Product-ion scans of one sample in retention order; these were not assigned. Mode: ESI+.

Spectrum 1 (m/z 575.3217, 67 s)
129.1040 57
147.1127 85
157.0976 151
205.1007 359
206.1057 54
207.0921 39
226.1547 64
233.0961 296
234.1012 70
244.1666 999
245.1688 81
332.1592 39
343.2332 50
408.1937 98
482.1959 37
572.0331 34
575.3233 319

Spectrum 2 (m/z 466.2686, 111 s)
84.0830 154
104.0532 158
129.1026 999
130.0877 127
147.1148 154
157.0980 106
203.1056 85
205.1037 80
213.0876 249
226.1563 92
231.0980 251
244.1662 798
245.1685 161
296.1633 82
344.1280 109
362.1368 213
414.2318 76
416.7306 149

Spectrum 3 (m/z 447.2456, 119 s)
86.0978 365
128.1058 60
129.1016 51
142.1229 238
152.1075 62
155.1199 105
173.1289 999
174.1324 147
183.1177 121
187.1435 470
197.1297 389
201.1241 310
215.1392 203
233.1121 254
334.1606 53

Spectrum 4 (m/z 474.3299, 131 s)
84.0824 59
86.0973 36
129.1025 999
130.1066 97
197.1687 66
224.1759 61
225.1605 57
233.1515 81
234.1538 32
242.1861 187
270.1791 148
271.1851 36
337.2652 32
355.2711 102
356.2706 54
361.2464 99
362.2464 32
474.3257 89

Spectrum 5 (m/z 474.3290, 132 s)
84.0796 48
86.0951 58
129.1023 999
130.1072 70
212.0897 35
229.1205 37
242.1857 174
247.1105 35
270.1806 137
339.1298 44
355.2701 106
356.2744 58
361.2454 97
474.3326 66

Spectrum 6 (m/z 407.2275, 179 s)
119.0487 78
120.0808 67
129.1017 115
136.0753 563
137.0775 55
147.0461 64
147.0779 87
164.1061 56
181.0982 67
227.1012 46
230.1374 81
240.1327 50
244.1287 222
245.1330 53
310.1743 358
311.1782 45
323.1964 90
407.2261 999

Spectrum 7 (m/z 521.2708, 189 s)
86.0979 241
120.0791 241
132.0764 343
166.0869 368
183.1124 197
200.1388 218
211.1078 208
226.0820 226
228.1343 489
231.1147 228
243.1093 294
276.1335 999
277.1163 619
294.1441 355
311.1041 281
315.0982 208
332.1208 193
373.1531 253

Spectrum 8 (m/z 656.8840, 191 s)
129.1016 414
130.0881 50
147.1119 112
226.1545 492
227.1565 82
244.1647 999
245.1671 147
256.1641 51
325.2184 83
369.7271 72
453.3169 51
457.2639 71
481.3109 71
578.8396 338
579.3419 231
579.8445 113
589.3059 67
656.8859 671

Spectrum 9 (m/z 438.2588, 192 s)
70.0658 96
72.0820 104
84.0821 80
129.1017 999
130.0859 98
130.1045 82
147.1120 131
183.1490 52
205.0983 52
226.1521 215
227.1581 45
230.1440 44
239.1507 61
244.1651 350
245.1675 61
256.1676 57
325.2213 65
369.7280 48

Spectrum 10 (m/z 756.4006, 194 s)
110.0710 96
235.1183 63
244.1279 69
251.1480 56
263.1382 184
339.2012 129
351.2482 32
357.2123 59
381.1873 50
382.1863 116
400.1960 218
401.2007 46
407.2386 67
466.2752 304
467.2772 88
494.2699 655
495.2736 179
756.3997 999

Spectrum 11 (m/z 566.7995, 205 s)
70.0653 68
86.0961 39
119.0806 128
129.1011 108
195.0755 60
226.1538 167
230.1133 172
244.1314 37
244.1620 50
279.1322 999
280.1362 133
287.1338 123
441.2413 37
484.2843 89
495.2488 37
512.2791 182
513.2809 60
528.3118 41

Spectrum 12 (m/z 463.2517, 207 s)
70.0659 130
86.0963 48
157.1328 161
182.0810 42
279.1319 999
280.1344 160

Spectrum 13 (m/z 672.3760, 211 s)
155.0800 38
183.1476 62
200.1012 43
201.0849 39
211.1425 44
218.1116 65
219.0777 29
239.1480 72
247.0723 35
256.1751 42
296.1699 34
302.1476 39
339.1999 65
344.1247 54
428.2466 119
512.2924 29
575.3243 50
672.3757 999

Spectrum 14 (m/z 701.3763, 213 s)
185.1630 538
213.1579 743
216.0953 319
226.0799 298
228.1328 357
244.0911 999
246.1422 420
327.1991 792
357.1713 327
358.1335 388
359.1177 733
456.2432 467
472.2006 370
489.2249 347
570.2869 261
571.2647 387
684.3546 253
701.3751 864

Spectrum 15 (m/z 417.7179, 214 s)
70.0658 263
116.0694 888
120.0799 334
127.0855 999
150.0904 139
155.0808 967
180.1004 304
182.1105 286
197.1152 237
206.1177 149
211.1127 183
216.1190 183
217.1314 213
220.1169 138
239.1484 600
240.1522 144
242.1207 160
319.1738 144

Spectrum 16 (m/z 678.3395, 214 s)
216.0965 562
217.1003 71
259.1374 47
279.1318 606
280.1338 124
287.1320 999
288.1343 158
372.2196 95
400.2139 173
401.2159 35

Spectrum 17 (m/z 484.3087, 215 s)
86.0949 87
127.0854 402
129.1011 94
136.0744 90
155.0804 586
156.0830 68
169.1316 70
185.1632 262
213.1576 137
215.1377 999
216.1414 152
226.1504 67
255.1332 70
272.1581 719
273.1603 74
319.0437 83
385.2408 90
484.3117 117

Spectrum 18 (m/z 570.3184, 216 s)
70.0654 40
115.0856 68
141.1007 44
169.0959 48
186.1221 269
197.1272 35
198.1221 162
214.1161 53
226.1162 531
227.1196 71
242.1475 170
243.1315 162
244.1294 51
260.1575 192
340.1832 158
357.2096 999
358.2121 189

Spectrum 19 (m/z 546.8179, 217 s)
70.0652 65
105.0648 76
129.1007 73
130.0483 65
147.0750 352
216.0959 157
226.1525 338
227.1009 93
227.1548 42
244.1265 999
245.1293 121
325.2203 114
353.2145 48
369.2454 42
422.2720 46
438.3035 90
535.3543 51
540.3072 91

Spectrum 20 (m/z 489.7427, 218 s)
86.0961 95
116.0694 348
136.0742 999
137.0774 80
142.0844 53
185.1627 709
186.1661 74
187.1058 185
213.1574 500
214.1607 52
226.0802 48
244.0906 56
262.1047 53
263.1359 54
279.1306 611
280.1340 103
376.2199 43
382.6958 74

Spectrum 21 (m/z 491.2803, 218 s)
86.0959 114
116.0692 384
136.0741 999
137.0777 98
185.1628 638
186.1659 82
213.1572 368
214.1604 56
235.1413 39
262.1044 34
279.1308 459
280.1338 85
376.2192 31

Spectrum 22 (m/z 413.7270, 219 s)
70.0653 344
112.0859 144
116.0694 999
127.0854 623
132.0788 217
155.0796 778
169.1317 127
197.1014 126
229.1313 214
239.1479 192
240.1556 245
254.1489 134
313.6899 110
342.1987 300
368.2017 104
382.2510 298
393.2185 114
410.2459 463

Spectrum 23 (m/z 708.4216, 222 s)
169.1319 65
197.1268 145
199.1061 132
213.1215 743
214.1243 97
296.1935 170
298.1732 575
299.1759 102
312.1887 79
369.2458 176
395.2603 101
397.2405 976
398.2439 214
468.3133 170
478.2972 129
496.3076 999
497.3109 281
708.4205 227

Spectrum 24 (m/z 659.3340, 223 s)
70.0655 36
171.1115 42
217.1317 220
218.1349 31
245.1119 999
246.1150 127
268.1633 105
387.2359 43
392.1785 70
415.2309 43
489.2303 208
490.2326 58
560.2666 33
659.3334 40

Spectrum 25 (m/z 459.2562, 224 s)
70.0655 124
98.0597 57
126.0539 99
169.1322 316
195.1112 43
197.1270 217
263.1370 999
264.1402 176
360.1889 846
361.1919 191

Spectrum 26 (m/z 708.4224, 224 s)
197.1268 145
199.1062 132
213.1217 759
214.1248 88
296.1936 177
298.1738 540
299.1764 100
312.1898 85
369.2467 178
379.2305 65
395.2613 99
397.2412 939
398.2446 206
468.3135 167
478.2980 124
496.3087 999
497.3113 293
708.4227 227

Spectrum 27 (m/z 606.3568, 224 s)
129.1004 101
169.1327 247
173.1265 329
197.1260 607
201.1207 140
213.1216 999
226.1190 148
226.1525 237
244.1269 360
296.1949 853
297.1949 140
354.2112 166
356.1906 80
367.2689 95
384.2196 133
395.2622 256
425.2473 187
524.3145 247

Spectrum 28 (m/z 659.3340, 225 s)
70.0657 40
115.0859 40
171.1115 43
209.0905 57
217.1320 235
218.1346 34
226.1167 56
229.1528 81
245.1119 999
246.1154 121
268.1637 102
387.2364 45
392.1784 75
415.2303 38
489.2299 196
490.2328 54
560.2655 31
659.3327 35

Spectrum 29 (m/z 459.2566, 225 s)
70.0656 113
98.0594 61
126.0539 83
169.1323 316
195.1115 52
197.1270 215
263.1370 999
264.1400 172
360.1887 825
361.1921 187

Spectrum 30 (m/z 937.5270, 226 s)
213.1220 235
230.1124 75
296.1948 163
331.1589 124
395.2626 181
397.2424 67
430.2269 76
496.3086 100
527.2780 89
608.3365 86
626.3463 263
627.3470 85
707.4030 301
708.4015 152
725.4124 999
726.4157 420
727.4189 102
937.5272 309

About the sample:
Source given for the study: food metagenome
Acquired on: maXis
Run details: extract: ethanol-water (19:1); material: Cheese_goat_semi_hard_or_soft; method: C18 reverse phase UHPLC, ESI positive, Bruker maXis impact HD; setting: solid material, frozen
Data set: GFOP - Food - Beverage - Data set 1
Keywords: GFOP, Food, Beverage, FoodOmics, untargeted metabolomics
